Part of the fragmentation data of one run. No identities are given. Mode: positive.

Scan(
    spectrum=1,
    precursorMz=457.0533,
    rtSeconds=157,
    mz=[322.0345,338.1161,368.9702,383.9005,394.9785,411.9784,413.0266,426.0340,428.0579,429.0202,437.9941,438.9908,440.0751,441.0421],
    intensity=[0.61,0.46,0.51,0.99,0.63,0.86,0.67,0.60,0.61,0.44,1.00,0.73,0.86,0.41]
)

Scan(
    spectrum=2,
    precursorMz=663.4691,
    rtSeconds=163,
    mz=[423.9862,425.0780,426.0283,426.9856,485.8947,495.2122,519.9958,532.8557,551.2564,552.2128,607.2791,607.6700,608.2607,643.8927],
    intensity=[0.08,0.11,0.45,0.16,0.06,0.10,0.06,0.06,0.60,0.24,1.00,0.06,0.46,0.09]
)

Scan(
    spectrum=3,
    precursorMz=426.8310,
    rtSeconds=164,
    mz=[256.9620,289.0262,289.9818,323.9601,327.9036,337.9972,339.0823,381.0469,381.9832,383.0082,395.9659,406.9501,407.9964,408.9537],
    intensity=[0.20,1.00,0.18,0.46,0.09,0.15,0.13,0.16,0.46,0.75,0.08,0.09,0.09,0.11]
)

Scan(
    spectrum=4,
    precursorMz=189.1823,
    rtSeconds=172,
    mz=[120.1062,133.1775,145.0508,162.0835,164.8342,169.9915,171.0104],
    intensity=[0.28,0.41,1.00,0.39,0.69,0.35,0.03]
)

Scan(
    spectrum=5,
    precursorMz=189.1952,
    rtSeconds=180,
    mz=[141.0528,157.9908,162.0529],
    intensity=[0.72,1.00,0.93]
)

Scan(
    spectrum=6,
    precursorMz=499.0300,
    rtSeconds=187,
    mz=[245.0497,278.0223,409.9989,411.0075,411.9999,412.9443,426.0295,439.0627,453.9534,455.0043,456.0301,479.1556,480.9708,481.9937],
    intensity=[0.03,0.02,0.09,1.00,0.22,0.07,0.02,0.02,0.30,0.09,0.03,0.02,0.08,0.04]
)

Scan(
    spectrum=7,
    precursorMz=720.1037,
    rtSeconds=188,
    mz=[454.0144,454.9198,495.0984,496.0380,496.9593,497.9137,498.9171,517.7936,519.0879,519.2655,520.1768,520.7999,523.1187,574.8840],
    intensity=[0.24,0.10,0.09,0.12,0.20,0.57,1.00,0.08,0.08,0.07,0.06,0.07,0.08,0.11]
)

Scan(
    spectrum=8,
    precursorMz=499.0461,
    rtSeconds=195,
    mz=[258.9587,291.0267,368.0255,396.0536,439.0402,440.0414,452.0179,453.9600,454.9830,466.0005,467.9867,480.0072,481.0145,482.0535],
    intensity=[0.24,0.78,0.18,0.19,0.91,0.29,0.19,0.24,0.20,0.31,1.00,0.37,0.42,0.26]
)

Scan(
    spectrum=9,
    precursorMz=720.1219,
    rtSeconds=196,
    mz=[409.0513,409.9577,410.9930,522.9169,534.9869,614.8536,632.8564,643.8755,674.9924,687.9498,688.9131,700.9821,701.9551,703.0007],
    intensity=[0.39,0.83,1.00,0.25,0.50,0.22,0.26,0.51,0.21,0.23,0.30,0.47,0.21,0.25]
)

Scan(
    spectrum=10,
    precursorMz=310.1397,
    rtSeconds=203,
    mz=[222.0342,246.0740,250.0191,263.1768,264.0539,265.0171,274.0070,282.0374,290.9976,291.9929,293.0724],
    intensity=[0.11,0.03,0.38,0.02,1.00,0.11,0.07,0.13,0.07,0.20,0.04]
)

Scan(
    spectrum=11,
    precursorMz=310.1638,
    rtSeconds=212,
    mz=[176.0879,204.0426,208.0716,235.1050,236.0540,250.0376,264.0522,265.1176,274.0587,278.0389,281.9821,291.0219,292.0498,293.0436],
    intensity=[0.07,0.13,0.06,0.11,0.65,0.55,1.00,0.09,0.15,0.11,0.10,0.07,0.11,0.09]
)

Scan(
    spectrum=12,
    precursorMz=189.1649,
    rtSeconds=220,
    mz=[101.9332,121.1156,131.0848,133.1474,143.1037,155.0220,170.1354],
    intensity=[1.00,0.50,0.19,0.26,0.05,0.34,0.06]
)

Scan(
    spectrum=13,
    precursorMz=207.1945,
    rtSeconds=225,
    mz=[105.0844,107.0221,131.0382,135.1143,162.9901,164.0525,189.0842,192.0923,192.9909],
    intensity=[0.15,0.02,0.68,0.06,0.10,0.07,1.00,0.15,0.34]
)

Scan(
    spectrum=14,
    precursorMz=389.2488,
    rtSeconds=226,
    mz=[237.0417,238.0426,268.0880,269.0451,285.0557,294.0424,311.0803,311.9973,329.0352,343.0851,344.1177,357.0216,358.0341,372.0746],
    intensity=[1.00,0.23,0.11,0.20,0.13,0.30,0.74,0.50,0.38,0.13,0.11,0.23,0.56,0.17]
)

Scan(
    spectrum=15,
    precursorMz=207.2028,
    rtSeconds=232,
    mz=[105.0627,121.1131,123.0221,130.9039,161.9837,163.1782,165.0219,166.0467,177.0087,188.9857,190.1775,191.9301,193.0280,193.1812],
    intensity=[0.44,0.27,0.11,0.12,0.99,0.25,0.20,0.80,0.35,1.00,0.18,0.22,0.17,0.12]
)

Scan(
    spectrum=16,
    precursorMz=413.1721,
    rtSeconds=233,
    mz=[207.0328,208.0376,349.0488,367.0265,395.0365,396.0807],
    intensity=[1.00,0.08,0.03,0.10,0.15,0.02]
)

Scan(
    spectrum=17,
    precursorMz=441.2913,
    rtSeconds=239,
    mz=[257.0148,258.0500,279.0068,289.0145,290.0081,315.0374,394.0151,395.0264,396.0421,397.1603,422.0418,423.0492,424.1196,425.0573],
    intensity=[0.21,0.03,0.04,1.00,0.15,0.03,0.34,0.06,0.06,0.03,0.10,0.09,0.05,0.05]
)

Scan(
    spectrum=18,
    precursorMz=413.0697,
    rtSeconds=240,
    mz=[207.0371,208.0464,323.0904,349.0395,367.0489,368.0038,383.0509,395.0238,396.1142],
    intensity=[1.00,0.11,0.02,0.03,0.12,0.02,0.02,0.18,0.03]
)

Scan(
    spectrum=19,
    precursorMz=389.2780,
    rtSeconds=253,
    mz=[123.0560,124.0962,183.0648,188.9624,207.0410,209.0925,235.0061,237.0485,243.1323,356.9856,357.9422,370.0899,371.0728,372.0508],
    intensity=[1.00,0.06,0.11,0.04,0.15,0.05,0.24,0.17,0.12,0.09,0.04,0.37,0.33,0.15]
)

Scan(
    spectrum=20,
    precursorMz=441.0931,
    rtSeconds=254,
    mz=[231.0511,232.0452,233.0329,256.9985,288.9857,290.0251,302.9846,422.0500,423.0271],
    intensity=[1.00,0.25,0.05,0.09,0.52,0.07,0.03,0.04,0.03]
)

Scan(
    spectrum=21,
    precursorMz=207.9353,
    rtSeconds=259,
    mz=[131.1767,133.0037,140.9585,148.0505,161.0530,163.0868,175.0222,176.9987,179.0818,188.0219,189.0442,190.1406,191.0647,191.9635],
    intensity=[0.04,0.04,0.06,0.06,0.07,0.06,0.05,0.15,0.12,0.04,0.72,0.20,1.00,0.10]
)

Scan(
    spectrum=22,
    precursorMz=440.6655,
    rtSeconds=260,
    mz=[231.0409,235.9575,256.9605,289.0120,290.0265,393.9883,395.0371,396.0724,407.0184,408.0116,421.1064,422.0422,423.0600,424.0273],
    intensity=[1.00,0.09,0.24,0.80,0.10,0.18,0.12,0.11,0.17,0.13,0.15,0.50,0.33,0.11]
)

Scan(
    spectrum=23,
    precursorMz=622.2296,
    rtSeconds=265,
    mz=[554.9460,585.9372,586.9061,587.9120,603.9327,604.3572,604.9180,605.0964,605.4504,605.6897,605.9847,606.3088,607.3323,607.7887],
    intensity=[0.22,1.00,0.40,0.09,0.53,0.13,0.25,0.05,0.09,0.05,0.06,0.04,0.06,0.05]
)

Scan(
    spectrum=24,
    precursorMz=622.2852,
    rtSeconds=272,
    mz=[498.0052,554.9816,571.9846,572.9819,585.9803,586.9500,589.9502,602.1601,603.1052,603.9764,604.3890,604.8856,605.2859,605.5889],
    intensity=[0.06,0.30,0.15,0.09,0.77,0.35,0.18,0.08,0.05,1.00,0.16,0.32,0.09,0.06]
)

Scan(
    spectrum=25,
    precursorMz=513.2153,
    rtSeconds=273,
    mz=[229.0343,257.0154,258.0704,289.0269,307.0387,308.0283],
    intensity=[0.08,0.12,0.03,0.12,1.00,0.13]
)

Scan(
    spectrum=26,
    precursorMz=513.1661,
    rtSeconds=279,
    mz=[207.0367,228.9934,257.0013,289.0325,290.0074,306.1561,307.0374,308.0786,472.8907,486.0895,494.1341,495.1150,496.0486,497.1312],
    intensity=[0.03,0.12,0.10,0.21,0.03,0.03,1.00,0.14,0.04,0.03,0.05,0.08,0.08,0.04]
)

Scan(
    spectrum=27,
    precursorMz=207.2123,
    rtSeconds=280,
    mz=[105.1351,135.1411,147.0833,151.1157,164.0843,165.1159,175.0126,177.0071,179.1012,184.8656,188.9922,190.1158,191.9136,192.1212],
    intensity=[0.21,0.52,0.05,0.19,0.30,0.26,0.37,0.42,0.17,0.10,1.00,0.22,0.13,0.15]
)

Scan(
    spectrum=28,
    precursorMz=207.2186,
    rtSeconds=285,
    mz=[131.0677,132.9909,145.0938,149.0838,150.9898,163.1469,172.9906,176.9965,187.0522,189.0398,192.9909,195.0219],
    intensity=[0.11,0.18,0.24,0.06,0.07,0.05,0.17,0.14,0.06,1.00,0.15,0.05]
)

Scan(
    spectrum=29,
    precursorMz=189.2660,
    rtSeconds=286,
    mz=[156.0520,161.0843,171.0451,175.0218],
    intensity=[0.27,0.83,0.67,1.00]
)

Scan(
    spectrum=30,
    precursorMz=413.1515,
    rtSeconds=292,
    mz=[207.0487,208.0969,349.0544,367.0794,368.1289,395.0531,396.0574],
    intensity=[1.00,0.08,0.04,0.11,0.03,0.17,0.03]
)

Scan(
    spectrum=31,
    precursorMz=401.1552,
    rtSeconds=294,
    mz=[272.1083,293.0652,297.0588,299.0406,341.1032,354.1094,355.0364,367.0535,369.0399,374.0545,381.1350,382.0600,383.0536,384.0501],
    intensity=[0.31,0.52,0.28,0.56,0.27,0.34,0.29,0.40,0.59,0.32,0.75,1.00,0.91,0.57]
)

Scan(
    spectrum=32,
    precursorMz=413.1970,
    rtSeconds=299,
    mz=[207.0163,208.0449,367.0728,368.0739,394.9995,396.1370],
    intensity=[1.00,0.10,0.12,0.03,0.15,0.03]
)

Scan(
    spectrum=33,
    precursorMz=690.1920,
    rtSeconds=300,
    mz=[278.9838,440.0464,456.0446,456.9576,482.6946,483.9526,484.9911,643.6594,644.0107,644.8506,657.9901,671.0493,671.9173,672.9178],
    intensity=[0.02,0.02,0.02,0.02,0.03,0.22,0.05,0.03,0.04,0.02,0.02,0.05,1.00,0.31]
)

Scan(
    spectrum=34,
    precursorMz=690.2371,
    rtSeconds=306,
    mz=[422.0137,482.0493,483.0223,483.9575,485.0077,643.9318,657.0281,658.0261,658.9577,670.0414,671.0384,671.2266,671.9380,672.9166],
    intensity=[0.07,0.10,0.24,0.49,0.23,0.10,0.13,0.11,0.11,0.12,0.23,0.08,1.00,0.43]
)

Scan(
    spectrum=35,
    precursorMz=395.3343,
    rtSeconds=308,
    mz=[191.0497,207.0447,257.0440,289.0450,303.0258,304.0028,323.0255,349.0827,351.0919,363.0453,367.0808,376.0685,377.0756,378.0885],
    intensity=[0.10,0.06,0.16,0.14,1.00,0.09,0.06,0.11,0.05,0.37,0.12,0.15,0.15,0.06]
)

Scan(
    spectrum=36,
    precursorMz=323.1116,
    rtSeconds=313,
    mz=[163.0520,177.0466,178.0819,188.9959,191.0522,192.0393,207.0540,276.0517,279.0875,289.1138,290.0897,291.0932,305.0558],
    intensity=[0.06,0.13,0.02,0.02,1.00,0.12,0.04,0.02,0.03,0.03,0.03,0.03,0.04]
)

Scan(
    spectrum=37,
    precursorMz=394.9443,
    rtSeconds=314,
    mz=[207.0574,249.0122,271.0334,289.1168,303.0439,304.0216,349.0663,363.0894,364.0128,367.0566,375.0556,376.1140,377.1047,378.0149],
    intensity=[0.04,0.08,0.06,0.03,1.00,0.15,0.03,0.22,0.03,0.04,0.04,0.08,0.08,0.03]
)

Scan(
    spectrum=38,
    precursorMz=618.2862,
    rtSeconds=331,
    mz=[303.0655,321.0515,480.0229,491.9867,496.9723,497.9640,524.0294,567.9919,568.9474,585.9542,587.0307,599.9419,600.9414,601.9146],
    intensity=[0.15,0.48,0.09,0.15,0.15,0.05,0.07,0.18,0.64,0.11,0.06,1.00,0.38,0.06]
)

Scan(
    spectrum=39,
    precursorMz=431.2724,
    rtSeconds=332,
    mz=[207.0849,257.0003,257.9271,288.9875,289.9504,291.0833,397.9883,399.9964,401.0061,411.8362,412.2039,413.0990,413.9453,415.0847],
    intensity=[0.07,0.60,0.06,1.00,0.15,0.03,0.03,0.02,0.04,0.03,0.05,0.05,0.03,0.04]
)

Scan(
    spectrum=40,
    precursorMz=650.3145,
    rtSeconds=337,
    mz=[371.0492,554.9560,568.9969,585.9508,586.9581,599.9729,601.0115,605.6417,617.9166,618.2220,618.9295,619.9554,631.9639,632.9569],
    intensity=[0.19,0.08,0.09,1.00,0.37,0.30,0.11,0.07,0.98,0.12,0.38,0.08,0.56,0.19]
)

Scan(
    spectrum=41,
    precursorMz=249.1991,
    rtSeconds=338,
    mz=[189.0494,190.0020,217.0107],
    intensity=[1.00,0.10,0.16]
)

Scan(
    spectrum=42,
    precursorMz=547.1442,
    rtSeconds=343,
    mz=[189.0545,217.0015,249.0706,250.0864,281.0332,282.0699,331.0409,332.0770,363.0509,364.0490,395.1867,514.7533,515.0594,516.0087],
    intensity=[0.22,0.03,1.00,0.09,0.14,0.05,0.11,0.06,0.25,0.09,0.11,0.04,0.14,0.05]
)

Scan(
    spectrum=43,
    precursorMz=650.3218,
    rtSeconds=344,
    mz=[303.0330,371.0487,372.0484,383.0912,585.9388,586.8813,600.0164,616.9987,617.9253,618.4907,619.0409,631.0872,632.0175,633.0140],
    intensity=[0.17,1.00,0.14,0.04,0.20,0.04,0.04,0.07,0.34,0.06,0.12,0.04,0.24,0.11]
)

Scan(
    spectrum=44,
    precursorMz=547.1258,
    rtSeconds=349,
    mz=[189.0453,207.0816,249.0256,250.0276,281.0410,282.1434,331.0522,363.0507,364.0188,394.9527,515.0550,515.9739,529.1115,530.1093],
    intensity=[0.25,0.08,1.00,0.11,0.17,0.09,0.12,0.34,0.05,0.10,0.21,0.06,0.07,0.06]
)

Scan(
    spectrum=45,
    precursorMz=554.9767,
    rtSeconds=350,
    mz=[257.0057,257.9855,289.0167,290.0089,522.9325,523.8931,524.9731],
    intensity=[0.17,0.03,1.00,0.14,0.15,0.04,0.03]
)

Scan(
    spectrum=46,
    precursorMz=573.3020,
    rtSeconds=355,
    mz=[256.9995,257.9393,289.0467,290.0669,307.0586,308.0839,308.9940,367.1148,541.0548,541.9604,554.0088,555.0867,556.0000,556.9960],
    intensity=[0.56,0.09,0.81,0.12,1.00,0.12,0.09,0.14,0.46,0.19,0.07,0.26,0.09,0.09]
)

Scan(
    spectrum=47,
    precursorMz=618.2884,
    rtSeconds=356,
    mz=[321.0392,411.1813,496.9934,554.9554,567.9427,568.9802,585.0470,585.9528,586.9144,599.0405,599.9468,600.9539,601.9734,606.6567],
    intensity=[0.10,0.05,0.05,0.14,0.07,0.26,0.08,1.00,0.40,0.10,0.70,0.26,0.05,0.06]
)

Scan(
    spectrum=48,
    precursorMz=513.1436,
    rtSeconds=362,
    mz=[207.0115,229.0195,230.0111,247.0129,247.9708,256.9982,258.0053,289.0037,290.0655,307.0150,368.9770,481.0120,495.0539,496.1267],
    intensity=[0.03,0.15,0.04,0.10,0.03,0.77,0.12,1.00,0.14,0.24,0.04,0.05,0.08,0.03]
)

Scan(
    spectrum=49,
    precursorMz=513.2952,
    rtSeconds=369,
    mz=[207.0587,256.9828,258.0014,288.9984,289.9082,307.0193,316.0189,351.0458,369.0353,447.0175,481.0432,483.0308,495.0612,496.0837],
    intensity=[0.15,1.00,0.17,0.97,0.09,0.13,0.07,0.10,0.10,0.07,0.14,0.16,0.21,0.21]
)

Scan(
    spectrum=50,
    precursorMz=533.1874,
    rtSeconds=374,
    mz=[189.0549,190.0554,235.0253,236.0514,267.0447,268.0173,317.0365,318.0714,349.0383,350.0670,381.0388,500.2401,501.0114,502.0446],
    intensity=[0.49,0.07,1.00,0.13,0.55,0.06,0.11,0.03,0.24,0.03,0.19,0.06,0.63,0.11]
)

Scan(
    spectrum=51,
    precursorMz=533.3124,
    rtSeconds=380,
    mz=[189.0851,190.0782,235.0613,236.0354,267.0644,268.0488,317.0027,318.0272,349.0377,350.0347,381.0366,382.0719,501.0540,502.0304],
    intensity=[0.48,0.07,1.00,0.20,0.55,0.07,0.08,0.03,0.16,0.03,0.26,0.05,0.52,0.18]
)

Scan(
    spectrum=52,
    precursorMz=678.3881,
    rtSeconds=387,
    mz=[581.9539,583.0060,613.9993,614.9955,615.9477,645.0773,646.0048,646.9935,647.9943],
    intensity=[0.02,0.05,0.19,0.10,0.03,0.05,1.00,0.37,0.08]
)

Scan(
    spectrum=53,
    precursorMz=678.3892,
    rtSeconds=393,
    mz=[341.0901,472.1359,582.9095,612.9615,613.9869,614.9213,644.9849,646.0059,647.0060,648.0271,661.1868],
    intensity=[0.02,0.02,0.04,0.03,0.23,0.07,0.04,1.00,0.38,0.08,0.02]
)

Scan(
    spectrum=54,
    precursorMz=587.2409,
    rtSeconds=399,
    mz=[221.0351,257.0195,271.0252,289.0184,303.0397,304.0407,307.0332,321.0525,322.0615,555.0374,556.0833,556.9288,569.0479,570.0968],
    intensity=[0.05,0.20,0.08,0.27,1.00,0.18,0.12,0.49,0.06,0.63,0.22,0.04,0.12,0.07]
)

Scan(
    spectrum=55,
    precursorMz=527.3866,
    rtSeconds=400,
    mz=[171.0526,189.0468,217.0196,249.0340,275.0188,281.0647,285.0394,302.9970,313.0190,345.0709],
    intensity=[0.02,0.41,0.05,1.00,0.03,0.05,0.03,0.04,0.07,0.13]
)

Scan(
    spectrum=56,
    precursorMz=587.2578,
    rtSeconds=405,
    mz=[257.0045,270.9807,289.0166,303.0271,304.0070,307.0359,321.0605,322.0792,553.9525,555.0413,556.0029,557.0782,569.0641,569.9939],
    intensity=[0.08,0.12,0.22,1.00,0.16,0.11,0.71,0.12,0.13,0.57,0.20,0.08,0.23,0.08]
)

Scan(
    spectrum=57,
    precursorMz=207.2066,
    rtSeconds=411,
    mz=[131.0292,135.0544,147.8972,161.0218,176.9591,178.0860,179.0533,189.0486,192.0171],
    intensity=[0.06,0.25,0.08,0.07,0.04,0.12,0.29,1.00,0.22]
)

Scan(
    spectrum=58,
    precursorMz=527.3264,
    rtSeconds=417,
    mz=[229.0490,271.0167,303.0453,304.0393,321.0200],
    intensity=[0.04,0.11,1.00,0.15,0.05]
)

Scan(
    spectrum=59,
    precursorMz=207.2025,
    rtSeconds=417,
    mz=[131.0704,135.1078,148.0428,149.0784,163.1140,173.9283,175.0515,177.0768,186.9280,189.0166,191.0706,192.0099,193.0048],
    intensity=[0.59,0.48,0.13,0.24,0.18,0.26,0.26,0.74,0.58,0.64,0.73,0.20,1.00]
)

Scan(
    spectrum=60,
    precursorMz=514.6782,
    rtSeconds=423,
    mz=[189.0701,190.0588,217.0192,235.0489,249.0414,250.0289,267.0351,270.9925,303.0779,331.0712,332.0797,363.0656,495.0222,496.0287],
    intensity=[0.55,0.05,0.04,0.13,1.00,0.06,0.04,0.03,0.06,0.16,0.03,0.09,0.46,0.08]
)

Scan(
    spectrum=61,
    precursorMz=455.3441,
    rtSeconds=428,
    mz=[207.0793,369.0922,395.0649,397.0507,423.0571,424.0667,437.0810,438.1242],
    intensity=[0.17,0.06,0.04,0.06,1.00,0.24,0.11,0.04]
)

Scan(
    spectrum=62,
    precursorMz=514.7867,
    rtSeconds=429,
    mz=[189.0695,190.0630,217.0662,235.0467,249.0634,250.0378,267.0284,303.0268,331.0464,332.0819,363.0562,437.0564,483.0157,495.0285],
    intensity=[0.52,0.06,0.06,0.10,1.00,0.10,0.03,0.05,0.18,0.03,0.10,0.03,0.03,0.04]
)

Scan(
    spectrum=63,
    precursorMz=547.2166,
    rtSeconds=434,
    mz=[189.0472,190.0512,249.0620,250.0912,281.0636,282.0309,331.0425,332.1480,363.0236,364.0866,395.0125,395.9864,515.0542,516.0125],
    intensity=[0.27,0.03,1.00,0.10,0.15,0.05,0.10,0.04,0.31,0.07,0.15,0.04,0.22,0.07]
)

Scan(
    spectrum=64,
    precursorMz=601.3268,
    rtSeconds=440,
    mz=[537.0288,551.0741,552.0861,559.1125,569.0659,570.0558,571.0400,583.0560,584.0212],
    intensity=[0.03,0.07,0.03,0.02,1.00,0.28,0.07,0.38,0.13]
)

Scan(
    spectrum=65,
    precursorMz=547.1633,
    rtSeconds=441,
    mz=[189.0494,207.0945,249.0714,250.0658,281.0819,281.8763,331.1068,331.9857,363.0612,364.0526,395.0233,396.1034,515.0444,516.0361],
    intensity=[0.21,0.10,1.00,0.14,0.14,0.03,0.12,0.03,0.38,0.07,0.16,0.04,0.51,0.11]
)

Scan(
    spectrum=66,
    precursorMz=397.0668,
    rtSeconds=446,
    mz=[175.0831,189.0629,191.0723,207.0671,323.0937,324.1232,349.0994,350.0984,351.1010,352.0861,367.0476,368.0400,377.1154,378.1165],
    intensity=[0.06,1.00,0.24,0.27,0.15,0.07,0.29,0.10,0.42,0.07,0.99,0.25,0.19,0.06]
)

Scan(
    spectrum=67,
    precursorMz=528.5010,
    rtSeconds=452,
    mz=[163.1253,189.0577,190.0609,191.0566,217.0371,249.0354,250.0542,281.0522,313.0350,345.0558,367.0598,377.0652,497.0554,511.0110],
    intensity=[0.03,0.36,0.03,0.32,0.03,1.00,0.09,0.03,0.07,0.16,0.04,0.03,0.03,0.06]
)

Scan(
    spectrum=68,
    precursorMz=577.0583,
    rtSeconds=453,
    mz=[229.0355,229.9677,247.0290,371.0311,435.0140,453.0151,454.0710,515.0212,516.0071,533.0485,534.0230,535.1438,559.0323,559.9591],
    intensity=[0.62,0.11,0.43,0.43,0.31,0.51,0.13,0.24,0.14,1.00,0.30,0.12,0.88,0.18]
)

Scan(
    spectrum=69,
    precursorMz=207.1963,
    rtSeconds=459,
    mz=[131.1469,135.0365,136.1142,147.9584,160.0811,164.1784,165.0204,175.0213,176.9589,177.1046,189.0624,190.0446,192.0280,192.9972],
    intensity=[0.37,0.53,0.10,0.15,0.11,0.10,0.13,0.15,0.65,0.31,1.00,0.38,0.43,0.37]
)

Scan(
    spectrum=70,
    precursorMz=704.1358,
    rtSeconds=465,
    mz=[224.0924,224.2527,242.2325,258.2828,259.2234,260.2376,261.2732,438.9850,498.9290,643.8871,660.9760,670.0264,671.9190,672.9520],
    intensity=[0.07,0.04,0.21,0.11,0.07,1.00,0.11,0.04,0.06,0.07,0.07,0.05,0.19,0.16]
)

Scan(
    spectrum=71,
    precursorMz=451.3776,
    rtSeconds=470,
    mz=[185.1374,186.1758,257.0060,258.0040,289.0403,290.0337,303.0202,401.0879,419.1055,433.1449,434.1373,435.1432],
    intensity=[0.66,0.04,0.65,0.12,0.64,0.10,0.04,0.03,0.02,1.00,0.24,0.04]
)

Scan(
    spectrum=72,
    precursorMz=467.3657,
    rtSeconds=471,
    mz=[191.0515,203.1012,229.0312,304.9849,407.0779,433.1893,434.1202,435.0619,436.0827,437.0698,448.2279,449.1234,450.1082,451.0982],
    intensity=[0.15,0.22,0.84,0.26,0.11,0.12,0.12,0.93,0.19,0.14,0.13,1.00,0.29,0.26]
)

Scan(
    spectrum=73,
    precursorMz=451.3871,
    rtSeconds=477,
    mz=[185.1185,186.1070,257.0355,258.0213,271.0204,289.0159,290.0778,303.0319,304.0248,419.1177,432.2732,433.1244,434.1289,435.1332],
    intensity=[0.41,0.04,0.26,0.04,0.03,0.88,0.14,0.20,0.03,0.06,0.03,1.00,0.22,0.07]
)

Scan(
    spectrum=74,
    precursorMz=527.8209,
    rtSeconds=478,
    mz=[163.0923,189.0701,191.0625,192.0748,207.0589,249.0459,321.0187,345.0372,367.0566,497.0220,498.0360,509.0429,510.0799,511.0293],
    intensity=[0.04,0.14,0.61,0.07,0.07,0.23,0.03,0.04,0.03,0.36,0.12,1.00,0.27,0.06]
)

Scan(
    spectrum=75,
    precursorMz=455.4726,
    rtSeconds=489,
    mz=[207.0716,208.0509,249.0833,369.0523,395.0624,397.0740,423.0805,424.0482,425.1132,437.1065,438.1344],
    intensity=[0.23,0.03,0.03,0.09,0.03,0.06,1.00,0.24,0.04,0.08,0.02]
)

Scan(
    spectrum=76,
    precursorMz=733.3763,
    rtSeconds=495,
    mz=[271.0408,303.0305,304.0342,453.0331,454.0547,477.0774,509.0742,510.0558,526.9838,715.0596],
    intensity=[0.07,1.00,0.13,0.85,0.19,0.09,0.31,0.09,0.05,0.03]
)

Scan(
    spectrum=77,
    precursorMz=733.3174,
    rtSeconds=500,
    mz=[207.0845,271.0517,303.0337,304.0175,395.0434,453.0598,454.0674,497.0132,509.0551,526.4512,526.9504,583.0590,600.9740,715.0463],
    intensity=[0.03,0.07,0.99,0.13,0.04,1.00,0.20,0.09,0.04,0.06,0.12,0.03,0.04,0.03]
)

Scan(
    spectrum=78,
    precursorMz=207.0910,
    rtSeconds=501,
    mz=[131.0710,135.0532,151.1163,163.9750,164.9592,165.8209,175.0180,176.9996,179.1154,188.9781,191.0526,192.0620,192.9792],
    intensity=[0.62,0.23,0.11,0.20,0.13,0.21,0.06,0.82,0.15,0.58,0.15,0.14,1.00]
)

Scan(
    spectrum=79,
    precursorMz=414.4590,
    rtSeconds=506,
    mz=[119.1616,120.1245,127.0788,133.0899,191.0708,207.0435,247.0394,259.0783,277.0181,279.0934,295.0441,367.0189,394.9731,397.1173],
    intensity=[1.00,0.06,0.07,0.14,0.40,0.65,0.06,0.06,0.09,0.08,0.27,0.06,0.12,0.15]
)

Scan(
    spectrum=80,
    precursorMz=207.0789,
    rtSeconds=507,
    mz=[123.8956,135.0714,148.1154,149.1567,159.0734,175.0104,175.9893,176.9902,180.0173,187.0514,189.0000,191.9493],
    intensity=[0.18,0.34,0.45,1.00,0.05,0.04,0.25,0.38,1.00,0.15,0.37,0.64]
)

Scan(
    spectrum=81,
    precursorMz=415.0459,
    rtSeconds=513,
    mz=[119.1470,163.1009,191.0858,192.0761,207.0465,208.0647,277.0790,295.1332,367.0784,383.0568,395.0883,396.0092,397.1050,398.1063],
    intensity=[0.23,0.03,1.00,0.16,0.69,0.10,0.03,0.09,0.06,0.04,0.18,0.05,0.20,0.03]
)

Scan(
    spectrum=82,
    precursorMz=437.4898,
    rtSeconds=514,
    mz=[279.1377,297.1601,303.1045,304.1446,377.0890,378.1178,379.1518,391.1819,395.0438,405.1257,418.1793,419.1544,420.2336,421.2731],
    intensity=[0.14,0.14,0.40,0.12,0.36,0.14,0.11,0.16,0.21,0.15,0.18,1.00,0.23,0.37]
)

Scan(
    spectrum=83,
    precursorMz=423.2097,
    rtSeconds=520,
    mz=[333.0788,361.0573,363.0746,377.0509,378.0823,379.1222,380.1341,381.0772,386.2845,395.0550,396.0911,397.0260,405.0646,406.0645],
    intensity=[0.02,0.11,0.04,1.00,0.25,0.43,0.07,0.10,0.04,0.49,0.14,0.02,0.37,0.09]
)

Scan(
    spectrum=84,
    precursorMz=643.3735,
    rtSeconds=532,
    mz=[191.0589,229.0269,341.1017,363.0864,421.1486,437.1168,453.0607,454.0532,455.0289,568.9717,611.0192,613.0923,625.0891,626.1519],
    intensity=[0.08,0.17,0.06,0.17,0.07,0.11,1.00,0.27,0.06,0.12,0.17,0.07,0.16,0.14]
)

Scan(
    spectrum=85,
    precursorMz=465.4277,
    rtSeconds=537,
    mz=[185.1347,260.2340,271.0276,303.0197,304.0520,305.0637],
    intensity=[0.13,0.03,0.04,1.00,0.17,0.02]
)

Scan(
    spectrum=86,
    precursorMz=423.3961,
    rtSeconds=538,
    mz=[335.0842,361.1249,363.1090,377.0479,378.0764,379.1212,380.0923,381.1226,387.1790,395.0523,396.0815,404.2776,405.1123,406.0178],
    intensity=[0.04,0.09,0.05,1.00,0.17,0.29,0.05,0.05,0.03,0.40,0.06,0.02,0.27,0.04]
)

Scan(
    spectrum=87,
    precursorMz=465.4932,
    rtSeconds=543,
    mz=[185.1121,207.0074,260.2672,270.9845,303.0412,304.0168,305.0736],
    intensity=[0.12,0.02,0.04,0.08,1.00,0.19,0.02]
)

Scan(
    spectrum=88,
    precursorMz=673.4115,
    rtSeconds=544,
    mz=[229.0224,405.1177,435.0517,449.0812,451.0854,453.0586,454.0310,454.9820,467.0810,468.0453,629.0975,641.0699,643.9434,655.0646],
    intensity=[0.62,0.08,0.28,0.17,0.12,1.00,0.16,0.07,0.38,0.10,0.15,0.11,0.07,0.18]
)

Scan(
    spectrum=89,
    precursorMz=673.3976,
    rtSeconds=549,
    mz=[229.0230,246.9673,435.0523,435.9853,449.0204,450.1013,450.9640,451.1799,453.0344,454.0831,467.0569,629.0493,641.0516,655.0894],
    intensity=[0.84,0.08,0.18,0.12,0.18,0.07,0.08,0.07,1.00,0.27,0.46,0.09,0.19,0.24]
)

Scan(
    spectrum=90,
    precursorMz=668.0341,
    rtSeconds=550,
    mz=[207.0482,208.0758,367.0736,395.0504,396.0267,412.0566,412.9934,617.9603,618.5799,649.0455,649.4577,649.6863,650.0233,650.6019],
    intensity=[1.00,0.09,0.05,0.14,0.03,0.07,0.27,0.06,0.08,0.04,0.06,0.04,0.05,0.04]
)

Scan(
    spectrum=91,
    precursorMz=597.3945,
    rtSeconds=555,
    mz=[185.0945,191.0708,203.0322,229.0024,359.1121,373.0891,374.1325,375.1545,391.1119,392.1444,435.0589,553.1793,579.1177,580.1238],
    intensity=[0.06,0.10,0.06,0.20,0.05,0.12,0.06,0.25,1.00,0.12,0.17,0.09,0.42,0.07]
)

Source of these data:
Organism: Fungi
Instrument: amaZon X
Preparation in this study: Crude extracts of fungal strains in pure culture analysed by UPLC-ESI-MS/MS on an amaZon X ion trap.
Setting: root endosphere isolate
Material: crude extract of pure fungal culture
Method: UPLC-ESI-MS/MS, amaZon X
Title: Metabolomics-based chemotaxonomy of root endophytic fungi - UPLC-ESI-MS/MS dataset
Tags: Endophytes, Fungi
